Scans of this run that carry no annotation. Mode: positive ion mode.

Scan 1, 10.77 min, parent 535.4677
strong (>30%): 535.4679
weak (<5%): 284.3291 282.2774

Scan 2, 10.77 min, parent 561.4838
strong (>30%): 561.4835
weak (<5%): 559.5249 541.4463 312.3632 284.3268 284.2694 267.1287 256.3000 245.1838 221.1552

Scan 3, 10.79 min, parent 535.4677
strong (>30%): 535.4677
weak (<5%): 284.3306

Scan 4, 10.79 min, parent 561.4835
strong (>30%): 561.4835
weak (<5%): 559.5110 284.3283 283.2614 256.2999

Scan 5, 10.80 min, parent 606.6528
strong (>30%): 606.6530
medium (5-30%): 604.6177 370.3732 352.3970 323.3261 284.3424 270.3141
weak (<5%): 603.4470 562.4067 354.3697

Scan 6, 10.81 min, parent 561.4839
strong (>30%): 561.4836
weak (<5%): 559.5174 340.3883

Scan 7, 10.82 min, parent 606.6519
strong (>30%): 606.6559
medium (5-30%): 352.3990 323.3296 296.3267 284.3392 284.2999 221.1190 113.1129 102.1255
weak (<5%): 338.3710

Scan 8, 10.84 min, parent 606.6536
strong (>30%): 606.6533
medium (5-30%): 604.6718 590.6602 352.3509 327.3764 296.3300 285.2956 284.3347 284.3014 267.2678

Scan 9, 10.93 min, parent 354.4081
strong (>30%): 354.4083
medium (5-30%): 300.3265
weak (<5%): 310.3468 301.3324 282.3171

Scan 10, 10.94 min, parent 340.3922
strong (>30%): 340.3899
weak (<5%): 294.1774 207.0242 184.1501

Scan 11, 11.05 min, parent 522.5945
strong (>30%): 522.5945
medium (5-30%): 520.5784 296.3329 284.3299 282.3365 268.3003
weak (<5%): 507.5760 362.2115 270.3136 244.2548

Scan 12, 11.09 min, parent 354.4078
strong (>30%): 354.4081
medium (5-30%): 300.3235
weak (<5%): 352.4090 310.3421 301.3226 300.2900 282.3140 269.0626 268.3057 229.0778

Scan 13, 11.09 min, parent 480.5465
strong (>30%): 480.5472
medium (5-30%): 356.3857
weak (<5%): 357.3846 356.3332 352.3578 338.3717 328.3553 257.3029 182.1986 166.0531

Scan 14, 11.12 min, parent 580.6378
strong (>30%): 580.6358 578.6489 300.3269
medium (5-30%): 324.3587 301.3275 296.3291 296.3024 295.2994 268.3014 267.2718

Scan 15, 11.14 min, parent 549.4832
strong (>30%): 549.4830 296.3323
medium (5-30%): 534.5928 326.3690 324.3650 300.3222 297.3332 272.2952 270.3093 267.2718

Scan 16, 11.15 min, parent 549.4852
strong (>30%): 549.4858 296.3317
medium (5-30%): 534.5961 338.3833 300.3210 285.3319 284.3388 272.2938 267.2706
weak (<5%): 296.2471

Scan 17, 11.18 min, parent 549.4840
strong (>30%): 549.4861 296.3319
medium (5-30%): 356.3914 300.3264 272.2949 267.2669
weak (<5%): 532.5405 299.3506 297.3329 268.2683

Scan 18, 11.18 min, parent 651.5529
strong (>30%): 651.5490
medium (5-30%): 649.7367 649.4453 648.7341 648.6833 633.6408 483.3557 328.3570 284.2866 253.1095

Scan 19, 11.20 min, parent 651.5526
strong (>30%): 651.5479
medium (5-30%): 649.7448 649.4714 648.7407 328.3553 326.3334 310.3513 282.3145
weak (<5%): 311.3384 191.1097

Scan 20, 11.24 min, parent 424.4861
strong (>30%): 424.4865
medium (5-30%): 329.2143 225.1080
weak (<5%): 293.1328 218.0900 200.2383 189.0310 149.0173 144.1827

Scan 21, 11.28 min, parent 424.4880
strong (>30%): 424.4845
medium (5-30%): 422.4561 353.4042 257.3177 235.0867 172.2071

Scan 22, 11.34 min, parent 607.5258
strong (>30%): 607.5260
weak (<5%): 590.6782 439.3338 353.4077 352.3898 328.3598 323.3338 296.3346 284.2940 282.3153

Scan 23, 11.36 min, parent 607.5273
strong (>30%): 607.5255
weak (<5%): 604.6674 591.6631 354.3719 324.3286 323.3319 296.3270 284.3250 284.2903 267.2678

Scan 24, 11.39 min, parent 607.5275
strong (>30%): 607.5255
weak (<5%): 604.6808 590.6627 370.3689 354.3723 352.3881 323.3292 296.3318 284.3291 267.2641

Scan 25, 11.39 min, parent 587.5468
strong (>30%): 587.5468
medium (5-30%): 311.2923
weak (<5%): 585.4719 476.0226 312.2953 284.3305 161.0922

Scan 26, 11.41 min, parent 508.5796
strong (>30%): 508.5794
medium (5-30%): 356.3868
weak (<5%): 357.3900 338.3736 284.3312 256.2996 256.2664

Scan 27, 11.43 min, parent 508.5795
strong (>30%): 508.5798
medium (5-30%): 356.3863
weak (<5%): 506.5648 357.3910 338.3784 285.3325 284.3300 256.2985

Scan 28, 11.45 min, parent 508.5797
strong (>30%): 508.5792
medium (5-30%): 356.3870
weak (<5%): 357.3898 338.3757 285.3346 284.3305 256.2991

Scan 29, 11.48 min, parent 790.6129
strong (>30%): 723.6318 722.6307 184.0735
medium (5-30%): 724.6393 724.6085 420.2667
weak (<5%): 722.4927 611.5330 315.2133 224.9922

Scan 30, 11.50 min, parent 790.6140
strong (>30%): 723.6293 722.6266
medium (5-30%): 724.6403 420.2623 184.0751
weak (<5%): 725.6331 421.2816 372.2442 185.0811 128.1160

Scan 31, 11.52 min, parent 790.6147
strong (>30%): 723.6329 722.6245
medium (5-30%): 724.6426 421.2765 420.2666 184.0751
weak (<5%): 715.5609 664.4200 505.3708 373.0869

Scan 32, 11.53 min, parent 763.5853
strong (>30%): 604.4807 603.4792 221.1132 207.1001
medium (5-30%): 763.5952 617.4918 449.3440 333.2020 223.0918 184.0727

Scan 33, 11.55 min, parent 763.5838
strong (>30%): 603.4773 207.1004
medium (5-30%): 730.5863 617.4982 604.4808 602.4653 367.2033 333.2032 221.1157 208.1013

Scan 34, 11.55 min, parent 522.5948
strong (>30%): 522.5953
medium (5-30%): 520.5884 296.3286 271.3208 270.3143 268.2930
weak (<5%): 520.2603 370.4026 284.3352 198.2185

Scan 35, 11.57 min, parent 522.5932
strong (>30%): 522.5927
medium (5-30%): 296.3305 282.3088 270.3166 268.2997
weak (<5%): 520.5752 520.5318 370.4093 328.3574 143.0037

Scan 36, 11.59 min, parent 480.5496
strong (>30%): 480.5476
medium (5-30%): 356.3895 329.3604 328.3567
weak (<5%): 357.3927 338.3767 310.3407 256.3051 256.2608 228.2730

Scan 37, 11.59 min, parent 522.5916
strong (>30%): 522.5967
medium (5-30%): 520.5800 296.3257 284.3366 270.3131 268.3026
weak (<5%): 282.3157 271.3170 174.1336 121.1050

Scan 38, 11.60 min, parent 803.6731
strong (>30%): 803.6770
medium (5-30%): 800.6225 433.3736
weak (<5%): 735.5708 612.2806 541.5174 350.2290 269.1277 195.0953 191.0137

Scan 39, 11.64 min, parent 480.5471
strong (>30%): 480.5483 328.3559
medium (5-30%): 356.3871
weak (<5%): 338.3830 329.3572 312.3579 310.3411 300.3308 284.3345 228.2723

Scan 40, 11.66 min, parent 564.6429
strong (>30%): 564.6422
weak (<5%): 562.6315 313.3618 312.3598 310.3076 285.3313 284.3315 282.2808 256.3008

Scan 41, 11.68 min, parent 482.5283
strong (>30%): 480.5475 328.3560
medium (5-30%): 356.3847 329.3584 310.3429 300.3285
weak (<5%): 480.6957 394.4392 357.3905 284.3234

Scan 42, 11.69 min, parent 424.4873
strong (>30%): 424.4864
medium (5-30%): 422.4700 284.3292 172.2080
weak (<5%): 422.2563 235.1347 227.0405 210.9961 138.0685 113.1018

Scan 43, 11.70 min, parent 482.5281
strong (>30%): 480.5486 328.3556
medium (5-30%): 357.3884 356.3834 329.3622 311.3537 310.3467 300.3275
weak (<5%): 312.3564 109.1069

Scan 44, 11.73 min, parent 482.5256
strong (>30%): 480.5489 328.3566
medium (5-30%): 357.3954 356.3925 329.3588 310.3464
weak (<5%): 323.3221 301.3203 300.3289 282.3280

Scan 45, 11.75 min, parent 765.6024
strong (>30%): 451.3551 191.0681
medium (5-30%): 523.3614 498.3839 452.3626 337.2390 317.2814 175.1112 173.1301 107.0944

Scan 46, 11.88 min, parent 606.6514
strong (>30%): 606.6527
medium (5-30%): 590.6621 352.3819 323.3309 296.3285 284.3300 282.3078 267.2734
weak (<5%): 604.6880 604.6303

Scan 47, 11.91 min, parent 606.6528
strong (>30%): 606.6512
medium (5-30%): 352.3883 296.3257 284.3285
weak (<5%): 604.6780 338.3909 324.3375 323.3225 292.2932 267.2670

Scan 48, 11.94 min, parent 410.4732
strong (>30%): 352.3873 265.0570 250.1550 181.0872 137.0604

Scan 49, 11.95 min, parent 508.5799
strong (>30%): 508.5798
medium (5-30%): 356.3878
weak (<5%): 357.3907 338.3777 285.3355 284.3304 257.3034 256.3014

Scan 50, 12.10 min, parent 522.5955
strong (>30%): 522.5933
medium (5-30%): 520.5814 296.3293 270.3103 268.2994
weak (<5%): 506.5595 442.8040 300.3292 284.3293 282.3170

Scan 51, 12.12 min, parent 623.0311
strong (>30%): 623.0333 620.7058 558.0135 540.0073 477.9897 393.9734
medium (5-30%): 475.9955 455.9880 333.9434 282.2846

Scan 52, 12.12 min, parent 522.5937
strong (>30%): 522.5941
medium (5-30%): 296.3328 270.3183 268.3054
weak (<5%): 520.5850 506.5670 356.3873 269.3003 251.1293 226.0982

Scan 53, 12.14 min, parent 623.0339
strong (>30%): 623.0316 620.7091 558.0169 540.0031
medium (5-30%): 541.0058 477.9902 475.9926 455.9860 415.9745 393.9670

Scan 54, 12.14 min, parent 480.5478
strong (>30%): 480.5475
medium (5-30%): 328.3604
weak (<5%): 357.3840 356.3846 338.3780 329.3582 321.2433 310.3437 256.3022 228.2717

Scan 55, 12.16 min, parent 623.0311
strong (>30%): 623.0316 558.0189 540.0059 477.9869
medium (5-30%): 620.7062 475.9919 455.9900 415.9694 413.9787 393.9706

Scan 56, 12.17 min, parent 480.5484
strong (>30%): 480.5479
medium (5-30%): 339.2867 328.3593
weak (<5%): 356.3950 338.2815 337.2722 262.1441 228.2671 173.0255 99.0885

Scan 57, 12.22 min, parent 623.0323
strong (>30%): 623.0320 540.0034 477.9886
medium (5-30%): 558.0172 475.9916 455.9883 415.9753 413.9773 393.9713 331.9507

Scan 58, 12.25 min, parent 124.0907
strong (>30%): 124.0907
medium (5-30%): 121.0952 109.0788 108.0720 107.0635
weak (<5%): 122.1002 107.0875

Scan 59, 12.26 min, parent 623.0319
strong (>30%): 623.0322 558.0161 540.0052 477.9871
medium (5-30%): 541.0061 475.9897 455.9846 415.9664 393.9697 289.9404

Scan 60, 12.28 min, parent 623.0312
strong (>30%): 623.0305 540.0055 477.9865
medium (5-30%): 558.0149 475.9912 455.9855 415.9750 413.9778 393.9672 351.9573

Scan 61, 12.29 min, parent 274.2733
strong (>30%): 274.2710
medium (5-30%): 272.1462 256.2622 254.2528 237.8877 230.1407 213.1179 149.0901 148.0909 121.0840

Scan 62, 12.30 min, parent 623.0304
strong (>30%): 623.0320 540.0048 477.9879
medium (5-30%): 558.0132 541.0048 475.9948 455.9867 415.9741 413.9767 393.9697

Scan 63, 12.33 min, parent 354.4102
strong (>30%): 354.4077 230.1419
medium (5-30%): 295.1676 254.1425 231.1245 172.0924 149.0946 148.0885 125.0951 124.0906

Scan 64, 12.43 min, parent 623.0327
strong (>30%): 623.0320 558.0153 540.0052 477.9877
medium (5-30%): 475.9954 455.9868 415.9704 413.9761 393.9695 331.9541

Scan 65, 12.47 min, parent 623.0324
strong (>30%): 623.0333 558.0175 540.0056 477.9891
medium (5-30%): 541.0081 475.9927 455.9864 415.9716 413.9761 393.9694

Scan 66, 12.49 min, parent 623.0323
strong (>30%): 623.0320 540.0062 477.9885
medium (5-30%): 558.0156 541.0070 475.9919 455.9844 415.9710 413.9748 393.9694

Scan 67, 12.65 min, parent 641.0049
strong (>30%): 622.0319 602.0234
medium (5-30%): 640.9995 603.0329 585.8900 492.8317 468.8069 466.8873 250.9359 246.1295

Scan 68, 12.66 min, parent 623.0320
strong (>30%): 623.0314 558.0159 540.0052 477.9886
medium (5-30%): 475.9915 455.9864 415.9720 413.9771 393.9701 331.9538

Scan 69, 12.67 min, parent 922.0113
strong (>30%): 922.0203
medium (5-30%): 795.8685 766.7748 739.9558 705.9996 622.0306 606.1974 602.0130 318.8712 125.9947

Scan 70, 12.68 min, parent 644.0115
strong (>30%): 644.0128 602.0200
medium (5-30%): 637.9984 622.0239 541.0173 540.0032 491.7344 415.9833 331.9478 250.9356

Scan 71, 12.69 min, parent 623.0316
strong (>30%): 623.0324 558.0165 540.0059 477.9897
medium (5-30%): 541.0079 475.9922 455.9867 413.9766 393.9687 331.9517

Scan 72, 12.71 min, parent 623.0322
strong (>30%): 623.0323 558.0167 540.0057 477.9891
medium (5-30%): 541.0084 475.9927 455.9860 415.9728 413.9751 393.9699

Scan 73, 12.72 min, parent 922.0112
strong (>30%): 922.0107
medium (5-30%): 820.8311 789.9828 705.9949 622.0359 543.2923 443.1562 289.9301 285.0858 278.9449

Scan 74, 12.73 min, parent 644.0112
strong (>30%): 644.0067 602.0247
medium (5-30%): 639.9626 637.9744 622.0252 603.0322 540.0023 479.9969 455.9857 393.9634

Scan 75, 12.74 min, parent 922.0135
strong (>30%): 922.0109
medium (5-30%): 705.9933 678.5029 623.0414 622.0354 388.8933
weak (<5%): 859.4967 776.8455 551.1973 301.1457

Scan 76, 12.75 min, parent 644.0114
strong (>30%): 644.0116 602.0217
medium (5-30%): 622.0352 603.0305 506.8540 481.8126 455.9735 373.9656 284.9135 168.0047

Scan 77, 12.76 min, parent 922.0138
strong (>30%): 922.0129 622.0305
medium (5-30%): 718.6094 604.6313
weak (<5%): 790.0281 623.0623 623.0231 502.9938 499.9216 268.9485

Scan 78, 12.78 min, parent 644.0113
strong (>30%): 644.0123 602.0186
medium (5-30%): 622.0211 617.9702 603.0238 582.0059 562.0045 540.0154 538.0222 518.0001

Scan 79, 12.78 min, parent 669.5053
strong (>30%): 622.0310
medium (5-30%): 649.0092 641.9182 623.0305 603.0254 602.0283 582.0281 540.0200 477.9856 310.8640

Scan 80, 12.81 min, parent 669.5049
strong (>30%): 622.0328 602.0229
medium (5-30%): 655.9370 641.0422 639.0331 624.0403 623.0355 582.0182 539.9974 477.9925

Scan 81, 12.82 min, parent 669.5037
strong (>30%): 622.0291
medium (5-30%): 623.0398 603.0317 602.0192 558.0073 540.0020 520.0097 518.0281 477.9829 475.9926

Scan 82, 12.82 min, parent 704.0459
strong (>30%): 644.0087 602.0272
medium (5-30%): 685.9803 645.0436 645.0059 622.0318 606.8820 582.0131 578.6683 204.8921

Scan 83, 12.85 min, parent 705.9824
strong (>30%): 644.0140
medium (5-30%): 645.0168 622.0341 602.0129 582.0222 518.0035 495.1841 223.0276 205.0340 159.9697

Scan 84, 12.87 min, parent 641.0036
strong (>30%): 602.0224
medium (5-30%): 641.0088 622.0265 603.0188 601.9497 582.0145 561.9993 540.0074 537.4861 349.0081

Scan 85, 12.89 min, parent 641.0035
strong (>30%): 602.0211
medium (5-30%): 640.9984 622.0140 603.0297 582.0126 539.9988 519.9998 518.0078 470.8785
weak (<5%): 562.0089

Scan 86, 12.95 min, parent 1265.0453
strong (>30%): 644.0126 622.0278
medium (5-30%): 1059.2297 978.5134 902.3502 832.7571 645.0072 623.0313
weak (<5%): 1007.8311 644.2309

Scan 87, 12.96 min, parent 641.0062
strong (>30%): 602.0215
medium (5-30%): 641.0044 622.0239 603.0221 582.0101 540.0042 538.0135 518.0089
weak (<5%): 542.0056 443.2556

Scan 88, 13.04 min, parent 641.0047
strong (>30%): 602.0209
medium (5-30%): 641.0066 603.0211 540.0014
weak (<5%): 620.7053 604.0397 562.0132 541.0220 457.9866 352.9647

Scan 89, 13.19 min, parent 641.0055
strong (>30%): 602.0273
medium (5-30%): 641.0043 637.9692 603.0242 601.9536 582.0288 561.9995 540.0118 477.9769 455.9936

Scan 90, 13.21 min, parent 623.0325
strong (>30%): 623.0328 558.0161 540.0059 477.9888
medium (5-30%): 475.9926 455.9868 415.9726 413.9756 393.9695 331.9543

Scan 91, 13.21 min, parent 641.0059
strong (>30%): 602.0201
medium (5-30%): 641.0025 603.0201 518.0063 435.0649 399.7728 393.9706
weak (<5%): 637.9755 395.9734 148.9727

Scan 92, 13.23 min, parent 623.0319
strong (>30%): 623.0316 558.0171 540.0054 477.9885
medium (5-30%): 475.9925 455.9857 415.9730 413.9766 393.9693 331.9536

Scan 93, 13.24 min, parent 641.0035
strong (>30%): 602.0242
medium (5-30%): 637.9721 622.0393 604.0364 603.0206 582.0165 562.0109 389.1352 353.2256 213.0249

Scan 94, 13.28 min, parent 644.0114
strong (>30%): 644.0067 602.0289
medium (5-30%): 641.0128 639.9702 637.9742 604.0344 603.0349 582.9996 582.6017 518.0214

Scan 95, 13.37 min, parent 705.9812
strong (>30%): 705.9850 644.0091 602.0294
medium (5-30%): 703.9771 685.9780 677.9672 645.0292 603.0222 582.0245 519.9893

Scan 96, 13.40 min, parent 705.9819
strong (>30%): 705.9803 644.0103 602.0306
medium (5-30%): 685.9801 659.9772 645.0186 644.0718 643.9376 622.0258 422.1092

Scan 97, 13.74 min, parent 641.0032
strong (>30%): 602.0219
medium (5-30%): 641.0074 637.9705 603.0339 601.9500 558.0236 541.1080 518.0051
weak (<5%): 619.8884 617.8945

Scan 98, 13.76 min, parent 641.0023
strong (>30%): 602.0235
medium (5-30%): 641.0035 603.0179 540.0192
weak (<5%): 604.0267 542.0053 518.0009 508.9214 369.0417 208.9220

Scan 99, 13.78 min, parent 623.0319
strong (>30%): 623.0323 558.0170 540.0053 477.9888
medium (5-30%): 541.0074 475.9927 455.9873 415.9730 413.9758 393.9693

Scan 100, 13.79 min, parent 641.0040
strong (>30%): 602.0233
medium (5-30%): 641.0078 603.0208 582.0297 539.9902 488.4713 455.9805 339.0095

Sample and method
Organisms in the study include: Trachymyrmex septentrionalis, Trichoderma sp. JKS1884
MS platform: maXis
This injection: material: fungus garden; extract: dichloromethane:methanol 2:1; time: day 4; treatment: Trichoderma sp. JKS1884
Data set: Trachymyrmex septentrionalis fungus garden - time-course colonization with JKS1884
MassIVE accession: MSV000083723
